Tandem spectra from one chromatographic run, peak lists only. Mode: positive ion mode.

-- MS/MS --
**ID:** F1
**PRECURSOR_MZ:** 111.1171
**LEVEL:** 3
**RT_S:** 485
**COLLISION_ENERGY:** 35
52.867 78
55.887 97
57.403 81
59.907 99
64.237 80
66.682 90
66.964 92
68.023 82
73.606 94
75.438 100
78.963 94
82.054 83
89.789 81
93.525 89

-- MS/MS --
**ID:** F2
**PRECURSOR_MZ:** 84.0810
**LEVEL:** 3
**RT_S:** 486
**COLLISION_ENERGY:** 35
51.590 2
55.055 4
55.337 3
56.050 41
63.883 3
67.055 3
82.065 7
84.081 100

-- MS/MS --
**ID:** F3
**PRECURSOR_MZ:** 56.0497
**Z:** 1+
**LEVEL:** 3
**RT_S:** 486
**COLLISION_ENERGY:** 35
50.167 88
50.902 87
51.515 100
51.915 72
52.283 98
52.390 81
53.199 79
53.456 78

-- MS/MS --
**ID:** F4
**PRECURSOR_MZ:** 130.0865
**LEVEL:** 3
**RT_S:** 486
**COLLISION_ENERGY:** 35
74.772 95
89.131 100

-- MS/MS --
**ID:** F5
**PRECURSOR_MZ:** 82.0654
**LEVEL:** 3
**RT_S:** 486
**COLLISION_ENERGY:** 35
55.055 100
70.047 57

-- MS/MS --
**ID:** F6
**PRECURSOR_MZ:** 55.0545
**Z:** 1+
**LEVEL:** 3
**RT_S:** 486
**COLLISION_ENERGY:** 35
52.852 100

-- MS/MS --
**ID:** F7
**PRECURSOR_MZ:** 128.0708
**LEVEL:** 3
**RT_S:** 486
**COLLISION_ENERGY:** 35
52.273 83
56.373 100
58.884 88
60.762 86
62.943 80
63.336 87
78.312 81
79.927 86
80.989 90
85.879 82
87.642 81
96.146 84
114.342 89
115.626 97

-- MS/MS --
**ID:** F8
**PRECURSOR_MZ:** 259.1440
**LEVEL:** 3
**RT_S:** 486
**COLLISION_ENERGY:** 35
53.023 38
57.710 40
148.177 100
178.266 99
178.299 84

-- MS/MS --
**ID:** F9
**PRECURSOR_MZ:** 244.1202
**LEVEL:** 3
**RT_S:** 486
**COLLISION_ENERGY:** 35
148.174 100
153.181 46
178.278 68
216.275 47

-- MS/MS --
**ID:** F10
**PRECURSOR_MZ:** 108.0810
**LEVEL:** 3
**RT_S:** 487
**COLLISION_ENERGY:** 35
65.039 22
67.054 22
79.054 17
81.070 14
91.054 4
93.058 39
108.081 100

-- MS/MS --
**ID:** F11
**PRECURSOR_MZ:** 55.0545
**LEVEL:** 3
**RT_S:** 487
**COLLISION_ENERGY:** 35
51.778 100

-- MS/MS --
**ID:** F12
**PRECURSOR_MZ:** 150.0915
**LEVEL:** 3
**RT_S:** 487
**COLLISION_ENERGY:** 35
55.018 11
68.891 5
81.125 5
105.892 5
107.074 6
108.081 100
150.091 61

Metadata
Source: Homo sapiens
Acquired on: Thermo Fusion Tribrid Orbitrap
Study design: Untargeted metabolomics of human feces was used to find candidate activators of the aryl hydrocarbon receptor produced by gut microbiota. Feces came from people at risk for cardiovascular disease in a crossover feeding trial with defined diets.
Extract: 80% methanol with 0.1% formic acid
Material: feces
Run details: treatment: defined diet; chromatography: Reversed phase; BEH C18 column (2.1 × 100 mm, 1.7 µm particle size; )
Data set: Global profiling for human feces
